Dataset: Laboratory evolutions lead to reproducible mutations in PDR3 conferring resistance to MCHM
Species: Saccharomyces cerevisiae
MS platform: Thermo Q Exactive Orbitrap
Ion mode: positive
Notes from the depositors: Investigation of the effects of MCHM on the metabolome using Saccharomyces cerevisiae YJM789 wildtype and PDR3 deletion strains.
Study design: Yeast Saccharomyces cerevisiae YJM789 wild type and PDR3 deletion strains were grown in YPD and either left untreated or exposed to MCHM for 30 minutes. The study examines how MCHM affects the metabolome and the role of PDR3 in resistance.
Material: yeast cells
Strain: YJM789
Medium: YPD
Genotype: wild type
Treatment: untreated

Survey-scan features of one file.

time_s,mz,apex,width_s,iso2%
111,157.061,1.9e6,6,-
111,175.072,1.8e6,5,-
111,636.333,1.4e6,3,-
111,135.042,1.1e6,5,-
111,587.286,9.4e5,4,-
111,274.140,9.2e5,9,-
111,401.203,9.1e5,3,-
111,609.268,5.8e5,4,-
111,557.293,4.9e5,3,-
111,111.056,3.6e5,11,-
111,385.219,3.5e5,5,-
111,335.017,3.1e5,4,-
111,529.299,1.4e6,4,-
111,229.143,1.3e6,3,-
111,263.106,1.2e6,3,-
111,179.049,1.0e6,3,-
111,624.335,1.0e6,3,-
111,634.317,9.9e5,5,-
111,373.209,6.2e5,4,-
111,458.261,5.4e5,4,-
111,194.118,4.7e5,26,-
111,115.051,2.7e5,17,-
112,269.113,2.3e6,3,-
112,297.108,1.5e6,3,-
112,280.139,1.5e6,4,-
112,231.098,1.1e6,4,-
112,130.087,9.3e5,9,-
112,428.250,8.9e5,3,-
112,251.070,8.7e5,3,-
112,357.213,6.5e5,4,-
112,274.151,5.4e5,5,-
112,112.087,4.9e5,6,-
112,126.066,3.5e5,10,-
112,278.124,3.5e5,6,-
112,134.022,2.6e5,5,-
112,398.203,2.0e5,3,-
112,59.061,1.5e5,6,-
112,230.248,1.5e5,25,-
113,471.256,1.7e6,6,-
113,555.314,1.5e6,4,-
113,201.087,1.3e6,4,-
113,348.177,1.2e6,9,-
113,320.182,1.0e6,4,-
113,302.135,1.0e6,5,-
113,86.097,8.8e5,7,-
113,362.192,7.9e5,3,-
113,375.188,7.8e5,5,-
113,336.311,7.2e5,37,-
113,493.239,6.4e5,6,-
113,110.522,6.3e5,7,-
113,192.139,5.6e5,54,-
113,390.187,5.0e5,4,-
113,266.075,4.9e5,4,-
113,494.222,4.8e5,4,-
113,376.172,4.8e5,7,-
113,364.342,3.6e5,32,-
113,337.185,3.5e5,3,-
113,380.337,2.8e5,40,-
113,380.112,2.7e5,4,-
113,408.368,1.8e5,5,-
114,112.051,2.3e6,4,-
114,600.336,2.2e6,3,-
114,255.109,2.0e6,3,-
114,337.149,1.8e6,3,-
114,303.166,1.6e6,11,-
114,317.182,1.5e6,5,-
114,296.124,1.1e6,3,-
114,373.191,9.1e5,3,-
114,353.122,7.2e5,3,-
114,274.103,7.0e5,4,-
114,442.229,5.5e5,4,-
114,286.140,4.2e5,5,-
114,374.203,3.5e5,5,-
115,148.074,1.9e6,4,-
115,240.096,1.8e6,4,-
115,188.035,1.4e6,3,-
115,56.050,1.3e6,26,-
115,183.113,9.7e5,3,-
115,169.059,9.4e5,2,-
115,446.224,7.9e5,3,-
115,249.098,5.0e5,2,-
115,395.156,4.5e5,5,-
115,491.220,1.9e5,6,-
115,222.113,1.1e5,6,-
115,106.047,2.4e6,4,-
115,262.140,2.1e6,5,-
115,149.027,1.8e6,3,-
115,108.055,1.6e6,3,-
115,106.054,1.5e6,3,-
115,229.119,1.3e6,4,-
115,106.053,1.1e6,3,-
115,107.047,1.0e6,3,-
115,75.056,9.8e5,3,-
115,89.507,7.4e5,10,-
115,106.055,6.6e5,3,-
115,167.053,4.4e5,3,-
115,150.014,3.1e5,3,-
115,281.080,3.0e5,4,-
115,346.161,1.9e5,3,-
116,373.172,1.3e6,3,-
